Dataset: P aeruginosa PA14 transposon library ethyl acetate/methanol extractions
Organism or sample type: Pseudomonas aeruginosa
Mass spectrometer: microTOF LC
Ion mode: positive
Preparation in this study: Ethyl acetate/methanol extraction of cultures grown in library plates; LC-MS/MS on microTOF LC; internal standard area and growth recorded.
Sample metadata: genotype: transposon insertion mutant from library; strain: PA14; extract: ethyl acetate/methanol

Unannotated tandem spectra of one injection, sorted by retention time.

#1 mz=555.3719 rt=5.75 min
strong: [409.294 385.215 357.193 239.161 211.127]
weak: [411.282 410.295 358.191 286.177 227.103 212.143 205.036 187.053 169.048]

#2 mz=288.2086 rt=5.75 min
strong: [286.182 188.071 186.055 175.063]
weak: [202.087 200.096 189.078 176.064 174.060 162.047 160.074 147.063 146.062 133.057]

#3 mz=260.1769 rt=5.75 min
strong: [176.066 175.063]
weak: [258.143 188.088 186.049 183.070 162.072 148.066 146.062 129.036 124.082 120.082]

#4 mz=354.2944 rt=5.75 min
strong: [352.273 338.185 333.768 313.197 301.030 227.199 214.125 186.083 184.089 173.077 172.077 159.065]
weak: [242.027 240.167]

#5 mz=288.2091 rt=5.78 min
strong: [286.182 186.055 175.068]
weak: [202.081 189.077 188.069 187.062 177.074 176.070 174.065 159.067 147.067 146.063 110.075]

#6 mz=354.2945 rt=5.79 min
strong: [186.092 172.076 160.073 159.071]
weak: [352.282 312.235 229.163 224.230 186.161 174.988 173.080 158.064 146.064]

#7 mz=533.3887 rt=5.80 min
strong: [199.172 181.161 171.140 163.150 153.129]
weak: [200.175 182.163 172.145 154.132 135.118 125.095 107.086 97.070 83.088]

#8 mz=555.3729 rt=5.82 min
strong: [410.294 409.293 385.218 357.191 239.161 211.132 169.050]
weak: [386.211 372.144 358.192 349.148 316.143 240.160 187.065]

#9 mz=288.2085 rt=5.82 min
strong: [286.182 186.055 175.062]
weak: [202.088 189.074 188.071 187.061 172.080 168.098 157.095 147.069 146.065 133.049 92.062]

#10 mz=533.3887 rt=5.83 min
strong: [199.169 181.159 171.139 163.150 153.129]
weak: [200.176 182.159 172.143 135.117 109.105 107.090 95.089 93.073 81.073]

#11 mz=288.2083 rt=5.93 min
strong: [286.186 188.071 186.058 175.064]
weak: [202.090 200.074 187.061 176.068 174.058 147.068 146.072 117.070 104.047 86.101]

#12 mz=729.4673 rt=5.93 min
strong: [685.458 583.383 437.317 316.110 315.104 263.154 239.172]
weak: [531.297 474.913 344.188 301.926 268.192 257.119 129.058]

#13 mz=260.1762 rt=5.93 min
strong: [175.066 147.067 146.063]
weak: [187.058 159.067]

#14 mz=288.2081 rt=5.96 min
strong: [286.179 186.054 175.064]
weak: [202.095 189.086 188.074 187.059 176.063 174.053 162.055 158.095 147.070 146.063 130.072]

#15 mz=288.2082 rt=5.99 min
strong: [286.181 188.072 186.055 175.061]
weak: [216.096 201.075 200.088 189.074 176.065 174.052 172.073 147.068 146.059 129.064]

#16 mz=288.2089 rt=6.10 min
strong: [286.181 188.073 186.065 175.064]
weak: [286.307 242.156 200.071 189.086 176.067 159.163 147.070 146.062 133.108 119.071]

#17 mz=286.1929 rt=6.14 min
strong: [188.074 186.054 175.064]
weak: [202.086 200.073 189.081 187.060 185.092 176.064 174.059 147.067 146.068 144.091 97.069]

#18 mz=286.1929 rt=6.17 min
strong: [200.064 188.069 186.057 175.063]
weak: [244.013 243.227 201.084 199.084 185.083 176.074 175.128 174.054 147.066 132.043]

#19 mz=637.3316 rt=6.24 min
strong: [582.250 581.245 525.182 393.091 337.024]
weak: [526.174 469.120 394.085 338.033 239.048 227.045 175.019 163.017 147.121]

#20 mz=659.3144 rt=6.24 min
strong: [521.464 391.182 341.250 337.013 289.020 260.174 226.105]

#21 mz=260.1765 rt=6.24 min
strong: [258.152 188.068 175.063 162.055 147.071]
weak: [248.103 218.126 189.086 176.066 146.064]

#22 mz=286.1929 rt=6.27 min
strong: [188.072 186.055 175.064]
weak: [284.325 272.204 244.093 201.072 198.095 192.069 189.078 187.055 176.074 160.073 146.064]

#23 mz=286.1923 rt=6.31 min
strong: [188.067 186.058 175.065]
weak: [272.200 214.087 202.171 202.088 201.076 187.066 174.061 147.075 146.064 122.109 93.061]

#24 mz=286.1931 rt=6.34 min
strong: [272.207 202.091 186.059 175.067 174.052]
weak: [273.197 244.123 230.177 200.087 189.138 188.070 184.075 172.121 129.072]

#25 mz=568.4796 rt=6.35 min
strong: [368.357 311.299]
weak: [551.099 409.236 403.301 370.350 369.358 350.149 312.294 235.184 219.171 167.108 123.118 80.049]

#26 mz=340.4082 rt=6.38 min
strong: [338.196 256.261 197.101 186.048 150.136]

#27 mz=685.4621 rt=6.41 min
strong: [682.224 643.904 555.328 551.295 327.221 290.963 250.135]

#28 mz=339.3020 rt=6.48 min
strong: [268.182 256.261 255.140 192.095 160.089 118.974]

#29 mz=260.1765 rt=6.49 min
strong: [258.152 175.064]
weak: [202.108 188.071 160.065 159.067 136.073 108.091]

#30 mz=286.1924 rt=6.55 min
strong: [284.297 188.070 186.061 176.066 175.064]
weak: [244.124 203.104 200.078 192.069 174.056 173.077 163.153 97.101 93.061]

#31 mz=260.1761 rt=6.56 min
strong: [258.184 175.066 162.055 147.064]
weak: [191.072 190.096 188.080 180.141 176.071 159.067 149.076 146.068]

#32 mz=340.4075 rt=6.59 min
strong: [174.050 161.617]

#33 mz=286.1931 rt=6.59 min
strong: [284.297 188.070 186.055 175.067]
weak: [202.099 201.077 187.053 184.088 176.066 174.059 147.075 146.060 133.056 130.071]

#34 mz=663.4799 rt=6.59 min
strong: [608.398 607.393 551.325 496.269 495.265 440.208 439.206 383.142]
weak: [586.006 552.331 441.223 315.204 212.217 209.200]

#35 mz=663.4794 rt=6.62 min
strong: [552.326 551.325 496.265 495.267 439.203 383.148]
weak: [615.767 608.395 607.397 497.260 441.220 440.202 327.084 251.053]

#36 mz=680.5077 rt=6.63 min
strong: [607.389 551.328 496.274 495.267 439.201]
weak: [663.454 608.379 552.332 440.198 389.985 383.779 383.155 231.096 140.140]

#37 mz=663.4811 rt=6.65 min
strong: [607.387 551.329 495.266 439.206 383.138]
weak: [649.689 553.325 552.328 522.453 497.271 496.273 440.203 328.079 327.080]

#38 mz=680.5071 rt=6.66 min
strong: [552.330 551.329 496.267 495.263 439.200]
weak: [664.451 663.452 608.391 607.400 497.268 440.197 384.153 383.136 349.195]

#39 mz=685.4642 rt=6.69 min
strong: [665.430 642.191 609.392 585.790 553.341 552.512 497.286 495.275 440.219 439.210 404.262 379.310 328.086 164.008]

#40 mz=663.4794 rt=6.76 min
strong: [607.388 551.325 496.263 495.263 440.203 439.202 383.138]
weak: [608.384 553.324 552.327 384.143 328.080 327.077 307.107]

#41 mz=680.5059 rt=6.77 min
strong: [608.387 607.386 551.333 495.262 439.199]
weak: [664.460 663.460 552.330 496.268 440.210 384.152 383.134 364.168 307.107]

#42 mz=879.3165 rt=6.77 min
strong: [473.100 471.102]
weak: [617.189 581.506 546.915 474.099 472.107 420.843 286.042 217.104 215.138 213.142 172.116 117.055]

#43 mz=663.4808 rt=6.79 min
strong: [607.388 551.327 496.266 495.265 439.204 383.142]
weak: [608.396 553.329 552.328 497.268 440.208 384.140 327.076 251.049]

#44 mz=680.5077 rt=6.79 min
strong: [607.394 552.330 551.330 496.260 495.265 439.202 383.135]
weak: [664.456 663.447 609.376 608.391 497.286 440.201 384.147]

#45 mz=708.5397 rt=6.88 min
strong: [663.459 607.402 551.333 496.275 495.274 439.205]
weak: [664.445 608.398 552.335 551.116 440.211 383.140 375.794 368.429]

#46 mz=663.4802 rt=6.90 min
strong: [607.395 551.331 496.272 495.269 439.205 383.141]
weak: [608.395 553.331 552.335 497.282 440.210 384.141 327.081 147.114]

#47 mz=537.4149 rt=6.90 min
strong: [535.317 534.425 424.161 371.199 369.212 263.154 255.120]

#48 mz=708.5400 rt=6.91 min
strong: [663.459 608.406 607.395 552.331 551.331 495.266 439.201]
weak: [665.453 664.439 496.270 383.138 377.216 297.149 202.099]

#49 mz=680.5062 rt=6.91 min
strong: [607.391 551.331 496.267 495.269 439.206 383.142]
weak: [664.450 663.458 617.114 608.397 552.335 497.276 440.202 384.140]

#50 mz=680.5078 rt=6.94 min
strong: [608.398 607.397 551.331 495.267 439.204]
weak: [664.454 663.463 643.301 552.336 496.277 440.216 383.149 363.179 327.086]

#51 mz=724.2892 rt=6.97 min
strong: [686.440 685.436]
weak: [687.438 685.235 684.245 683.231 663.459 607.387 551.324 496.272 495.269 439.199]

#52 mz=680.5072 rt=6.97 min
strong: [607.392 552.333 551.327 495.267 439.205]
weak: [663.450 643.293 608.393 553.337 497.276 496.265 440.202 383.134 335.177]

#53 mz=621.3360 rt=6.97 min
strong: [509.189 453.121 279.118 241.060 223.055]
weak: [510.190 397.052 384.241 335.181 297.129 271.210 227.051 224.060 215.144]

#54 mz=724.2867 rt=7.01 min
strong: [686.437 685.433]
weak: [687.436 686.239 685.231 684.248 683.229 607.391 551.325 496.263 495.261 439.207]

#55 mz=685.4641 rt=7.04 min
strong: [670.354 658.328 644.296 609.399 607.381 606.925 520.444 497.262 496.249 495.270 441.208 440.205 383.142 147.167]

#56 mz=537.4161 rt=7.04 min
strong: [534.467 482.456 370.211 369.201 237.054]

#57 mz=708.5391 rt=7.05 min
strong: [663.456 608.392 607.387 551.329 496.264 495.265 439.199]
weak: [664.461 609.389 552.326 497.274 441.211 440.206 383.137]

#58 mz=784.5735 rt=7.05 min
strong: [122.100]
weak: [663.436 607.412 577.350 533.378 495.259 440.192 383.117 183.121 124.092 123.092]

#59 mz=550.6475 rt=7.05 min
strong: [548.375 511.251 313.180 298.346 227.198 227.102]
weak: [548.554]

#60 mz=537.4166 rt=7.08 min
strong: [535.347 534.506 517.207 441.423 378.280 369.207 260.101 219.105]

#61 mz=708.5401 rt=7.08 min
strong: [663.454 608.398 607.393 552.322 551.327 496.271 495.266 440.205 439.202 383.146]
weak: [664.453 609.389 307.108 239.741]

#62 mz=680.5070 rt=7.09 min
strong: [663.462 607.385 551.330 495.269 439.204 383.137]
weak: [665.456 664.457 608.387 552.336 496.264 440.199 339.349 338.340]

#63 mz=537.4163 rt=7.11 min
strong: [497.453 497.346 445.033 370.218 369.210 283.176 210.160 144.029]

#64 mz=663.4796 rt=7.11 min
strong: [552.327 551.326 496.271 495.265 439.202 383.139]
weak: [608.383 607.392 553.337 497.268 440.203 384.132 333.325 327.074]

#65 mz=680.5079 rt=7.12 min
strong: [607.383 551.325 496.272 495.265 439.207]
weak: [663.446 608.394 606.518 553.331 552.330 440.214 383.149 309.279 101.059]

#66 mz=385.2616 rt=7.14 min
strong: [273.122 160.996]
weak: [275.117 274.124 161.996 118.972 102.014]

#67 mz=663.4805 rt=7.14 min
strong: [607.393 552.326 551.324 496.263 495.268 440.203 439.205 383.140]
weak: [661.459 608.404 449.915 327.077 311.294 214.180]

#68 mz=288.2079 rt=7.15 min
strong: [286.185 188.070 186.055 175.061]
weak: [242.155 202.089 201.081 189.082 174.052 169.083 147.075 146.064]

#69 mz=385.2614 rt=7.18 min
strong: [273.122 160.995 102.012]
weak: [382.433 329.890 275.118 274.122 233.097 162.992 161.994 126.049 118.975 104.008 91.055]

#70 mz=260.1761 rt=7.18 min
strong: [258.152 189.068 188.080 186.062 176.078 175.064 147.072]
weak: [230.080 215.124 159.067 146.064 130.066]

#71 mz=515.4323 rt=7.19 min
strong: [513.415]
weak: [512.493 445.962 401.205 288.197 273.258 248.023 227.199 89.005]

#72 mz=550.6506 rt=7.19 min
strong: [298.351]
weak: [547.366 511.414 346.095 328.306 314.220 297.347 149.138]

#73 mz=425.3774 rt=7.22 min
strong: [423.324 135.108]
weak: [423.229 408.296 407.228 380.304 351.236 260.956 258.039]

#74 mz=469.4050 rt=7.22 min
strong: [467.383 466.344 451.390 448.469 356.331 286.029 284.239 269.028 266.067 172.117]

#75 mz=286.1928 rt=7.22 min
strong: [186.055 175.063 146.061]
weak: [214.093 202.099 201.085 198.087 192.078 188.072 177.065 176.066 174.050 159.070 118.065]

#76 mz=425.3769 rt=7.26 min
strong: [423.324]
weak: [409.307 407.304 368.354 352.251 350.221 349.208 223.981 138.012]

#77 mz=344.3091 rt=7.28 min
strong: [329.272 328.266 314.245 245.170]
weak: [342.243 340.414 330.276 257.169 231.164 230.152 206.196 188.070 186.048 174.117]

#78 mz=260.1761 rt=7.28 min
strong: [176.068 175.063]
weak: [258.190 212.160 200.091 189.080 188.073 187.057 186.055 159.072 147.069 146.064]

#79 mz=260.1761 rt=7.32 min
strong: [175.063]
weak: [248.122 189.080 188.148 188.068 187.057 186.062 177.073 176.065 162.046 147.097 146.058 144.083 130.066]

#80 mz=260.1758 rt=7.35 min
strong: [258.171 245.119 232.891 202.088 188.078 186.064 175.064 147.082 146.058]

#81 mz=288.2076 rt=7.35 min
strong: [286.180 186.055 175.062]
weak: [189.085 188.068 176.065 174.053 172.079 161.203 160.080 147.066 146.068]

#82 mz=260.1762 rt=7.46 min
strong: [175.062]
weak: [218.172 207.085 191.001 188.070 186.065 177.074 176.074 159.075]

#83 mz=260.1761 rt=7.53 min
strong: [188.074 175.061 159.066]
weak: [242.155 189.068 186.104 176.066 161.042 158.071 146.056]

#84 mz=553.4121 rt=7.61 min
strong: [313.181]
weak: [551.625 550.625 457.379 429.346 314.182 312.154 301.227 299.349 298.339 264.202 244.132 227.226 199.083]

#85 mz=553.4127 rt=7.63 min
strong: [313.182]
weak: [551.627 551.333 550.628 319.779 315.173 314.182 312.182 298.337 263.196 206.956 199.092]

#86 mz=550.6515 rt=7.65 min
strong: [313.179]
weak: [390.463 324.160 315.173 314.182 312.180 298.349 281.259 270.178 263.191 225.204 224.048 212.104 175.837]

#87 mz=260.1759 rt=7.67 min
strong: [258.152 188.071 175.065 147.075 146.064]
weak: [246.129 240.137 189.077 187.093 186.086 176.072 158.056 133.049]

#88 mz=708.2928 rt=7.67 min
strong: [669.233 667.238]
weak: [671.232 670.219 668.247 652.212 651.206 461.077 383.079 333.060 315.060 299.023 265.098 157.103]

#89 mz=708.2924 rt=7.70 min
strong: [669.243 668.242 667.241]
weak: [670.234 652.214 651.209 433.125 383.091 343.047 335.056 333.050 317.041 279.113 143.106]

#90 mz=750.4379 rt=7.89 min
strong: [712.381 711.389 710.378 709.387]
weak: [709.839 696.354 693.347 653.295 631.448 520.286 441.277 255.049 250.186 243.944]

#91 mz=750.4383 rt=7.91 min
strong: [711.377 710.383 709.372]
weak: [725.282 712.374 696.352 694.349 693.339 653.329 638.510 632.449 441.221 333.068 304.377]
